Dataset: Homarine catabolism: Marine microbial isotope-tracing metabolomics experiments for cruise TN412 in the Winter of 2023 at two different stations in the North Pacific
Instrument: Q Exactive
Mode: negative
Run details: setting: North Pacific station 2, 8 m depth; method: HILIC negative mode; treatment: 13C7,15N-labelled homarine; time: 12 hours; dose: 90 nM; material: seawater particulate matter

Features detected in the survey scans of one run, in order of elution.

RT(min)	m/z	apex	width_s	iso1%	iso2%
8.24	141.066	4.6e4	19	-	-
8.24	73.016	4.2e4	11	-	-
8.24	101.035	4.0e4	30	-	-
8.26	272.019	4.3e4	21	-	-
8.31	144.056	1.6e5	24	-	-
8.31	116.034	4.9e4	6	-	-
8.32	312.012	5.8e4	52	-	-
8.34	61.027	7.3e4	15	-	-
8.35	61.115	1.5e5	27	-	-
8.35	139.016	1.1e5	13	-	-
8.35	125.994	7.0e4	24	-	-
8.38	115.039	4.3e4	50	-	-
8.40	61.017	3.9e5	7	-	-
8.40	170.996	9.9e4	94	-	-
8.40	267.074	4.8e4	14	-	-
8.40	212.236	4.5e4	6	-	-
8.40	144.957	4.1e4	19	-	-
8.43	95.979	1.6e5	25	-	-
8.43	61.998	1.2e5	164	-	-
8.43	106.980	7.3e4	26	-	-
8.43	146.972	4.3e4	19	-	-
8.47	215.010	4.8e4	32	-	-
8.49	112.050	4.2e4	6	-	-
8.51	109.051	4.8e4	10	-	-
8.51	242.104	4.2e4	9	-	-
8.55	61.115	1.1e5	29	-	-
8.55	172.070	4.3e4	10	-	-
8.57	93.033	2.5e5	195	-	-
8.57	110.024	4.4e4	11	-	-
8.57	237.089	4.1e4	11	-	-
8.58	115.050	4.2e4	13	-	-
8.60	92.025	4.1e5	8	-	-
8.60	61.001	4.0e5	34	-	-
8.60	80.964	3.9e5	4	-	-
8.60	210.059	1.5e5	11	-	-
8.60	226.054	9.9e4	39	-	-
8.60	61.027	7.0e4	20	-	-
8.60	61.036	6.4e4	48	-	-
8.60	212.132	5.3e4	134	-	-
8.60	184.007	5.1e4	49	-	-
8.60	72.008	4.9e4	52	-	-
8.60	68.024	4.6e4	8	-	-
8.60	72.992	4.3e4	11	-	-
8.60	123.997	4.0e4	7	-	-
8.61	93.045	4.4e4	21	-	-
8.66	61.017	2.6e5	11	-	-
8.66	294.904	7.1e4	27	-	-
8.66	212.019	5.6e4	26	-	-
8.66	112.998	4.8e4	13	-	-
8.67	61.027	6.3e4	12	-	-
8.69	180.958	1.8e5	46	-	-
8.69	95.979	1.8e5	111	-	-
8.69	214.080	1.7e5	83	-	-
8.69	154.947	1.1e5	33	-	-
8.70	246.930	1.1e5	40	-	-
8.72	146.965	6.9e4	53	-	-
8.72	239.140	5.6e4	9	-	-
8.73	312.902	6.5e4	53	-	-
8.73	211.912	6.0e4	5	-	-
8.77	272.019	4.8e4	20	-	-
8.78	337.906	6.0e4	6	-	-
8.80	134.960	4.2e4	10	-	-
8.80	151.039	4.0e4	25	-	-
8.81	172.957	2.4e5	36	-	-
8.81	180.052	1.3e5	11	-	-
8.81	87.008	4.1e4	32	-	-
8.83	96.976	1.5e5	63	-	-
8.84	242.078	5.3e4	12	-	-
8.86	96.984	5.7e4	37	-	-
8.86	95.975	5.7e4	29	-	-
8.89	212.016	4.8e4	6	-	-
8.90	102.055	1.5e5	62	-	-
8.90	146.024	4.3e4	59	-	-
8.92	204.089	5.6e4	15	-	-
8.92	77.968	4.5e4	41	-	-
8.93	172.976	5.4e4	26	-	-
8.93	284.268	4.2e4	28	-	-
8.97	132.983	6.0e4	40	-	-
8.98	200.094	7.7e4	13	-	-
8.98	194.905	5.9e4	44	-	-
8.98	191.093	5.3e4	7	-	-
8.98	169.051	4.7e4	6	-	-
8.98	229.084	4.6e4	8	-	-
8.98	293.176	4.5e4	6	-	-
9.01	158.046	5.2e4	20	-	-
9.01	133.015	5.0e4	9	-	-
9.01	148.112	4.7e4	64	-	-
9.01	230.105	4.3e4	9	-	-
9.03	150.041	3.6e5	13	-	-
9.03	177.078	1.7e5	10	-	-
9.03	162.078	8.5e4	8	-	-
9.03	180.077	4.1e4	10	-	-
9.04	136.051	4.1e5	11	-	-
9.04	134.035	3.8e5	11	-	-
9.04	124.051	2.9e5	20	-	-
9.04	111.055	2.6e5	5	-	-
9.04	138.066	2.5e5	7	-	-
9.04	189.078	1.9e5	7	-	-
9.04	96.056	1.7e5	5	-	-
9.04	146.071	1.7e5	10	-	-
9.04	173.083	1.5e5	28	-	-
9.04	119.060	1.1e5	5	-	-
9.04	184.062	8.6e4	14	-	-
9.04	210.078	8.3e4	9	-	-
9.04	133.059	8.2e4	20	-	-
9.04	84.019	8.0e4	20	-	-
9.04	174.078	7.3e4	23	-	-
9.04	135.030	7.3e4	8	-	-
9.04	188.093	6.2e4	22	-	-
9.04	151.062	6.0e4	22	-	-
9.04	147.030	5.7e4	9	-	-
9.04	140.046	5.6e4	30	-	-
9.04	94.004	5.5e4	17	-	-
9.04	115.029	5.2e4	22	-	-
9.04	155.036	4.9e4	15	-	-
9.04	193.073	4.8e4	15	-	-
9.04	199.073	4.7e4	8	-	-
9.04	191.057	4.6e4	15	-	-
9.04	151.050	4.5e4	14	-	-
9.04	119.035	4.3e4	11	-	-
9.04	99.055	4.0e4	16	-	-
9.07	61.017	2.4e5	10	-	-
9.07	172.023	7.0e4	12	-	-
9.09	66.008	3.1e5	19	-	-
9.09	140.965	1.6e5	42	-	-
9.09	135.067	1.3e5	16	-	-
9.09	179.057	1.2e5	10	-	-
9.09	156.942	8.7e4	5	-	-
9.09	160.062	7.2e4	19	-	-
9.09	87.008	6.0e4	23	-	-
9.09	95.975	6.0e4	12	-	-
9.09	94.040	5.5e4	8	-	-
9.09	144.974	5.4e4	52	-	-
9.09	116.071	5.3e4	13	-	-
9.09	138.030	5.0e4	18	-	-
9.09	178.062	5.0e4	11	-	-
9.09	222.915	4.6e4	29	-	-
9.09	116.034	4.1e4	9	-	-
9.13	61.004	7.1e4	20	-	-
9.13	134.960	4.6e4	16	-	-
9.16	165.894	9.5e4	5	-	-
9.16	163.896	8.8e4	5	-	-
9.16	142.040	7.1e4	8	-	-
9.16	203.093	6.6e4	16	-	-
9.16	117.020	6.5e4	9	-	-
9.16	158.072	6.1e4	6	-	-
9.16	176.082	4.3e4	19	-	-
9.18	333.020	8.5e4	12	-	-
9.18	335.017	7.0e4	13	-	-
9.19	136.051	3.8e5	11	-	-
9.19	133.051	3.6e5	13	-	-
9.19	81.045	3.5e5	25	-	-
9.19	122.035	3.3e5	13	-	-
9.19	162.067	1.9e5	11	-	-
9.19	108.019	1.8e5	13	-	-
9.19	96.056	1.6e5	10	-	-
9.19	121.040	1.5e5	12	-	-
9.19	67.029	1.5e5	22	-	-
9.19	149.046	1.5e5	12	-	-
9.19	134.071	1.4e5	9	-	-
9.19	99.019	1.3e5	21	-	-
9.19	108.056	1.3e5	13	-	-
9.19	69.008	1.2e5	10	-	-
9.19	202.073	1.1e5	9	-	-
9.19	125.035	1.1e5	18	-	-
9.19	161.082	8.8e4	22	-	-
9.19	174.067	7.4e4	5	-	-
9.19	139.050	7.3e4	18	-	-
9.19	165.077	6.5e4	12	-	-
9.19	95.060	6.4e4	9	-	-
9.19	164.046	6.2e4	24	-	-
9.19	122.071	6.1e4	19	-	-
9.19	127.050	6.0e4	7	-	-
9.19	104.024	5.9e4	29	-	-
9.19	157.011	4.5e4	12	-	-
9.21	164.082	7.0e4	22	-	-
9.21	96.008	5.6e4	28	-	-
9.21	120.908	4.5e4	10	-	-
9.22	211.912	5.2e4	14	-	-
9.26	130.040	4.0e5	9	-	-
9.26	131.035	3.8e5	13	-	-
9.26	107.043	3.6e5	11	-	-
9.26	118.040	3.5e5	11	-	-
9.26	163.062	3.5e5	23	-	-
9.26	123.055	3.4e5	10	-	-
9.26	82.029	3.3e5	12	-	-
9.26	159.067	2.9e5	9	-	-
9.26	171.067	2.8e5	9	-	-
9.26	150.066	2.8e5	11	-	-
9.26	110.035	2.6e5	11	-	-
9.26	157.051	2.6e5	13	-	-
9.26	147.067	2.4e5	13	-	-
9.26	107.024	2.3e5	11	-	-
9.26	186.078	2.3e5	10	-	-
9.26	90.009	2.1e5	10	-	-
9.26	175.062	2.1e5	15	-	-
9.26	144.056	1.6e5	6	-	-
9.26	93.008	1.6e5	10	-	-
9.26	187.062	1.4e5	8	-	-
9.26	114.019	1.3e5	6	-	-
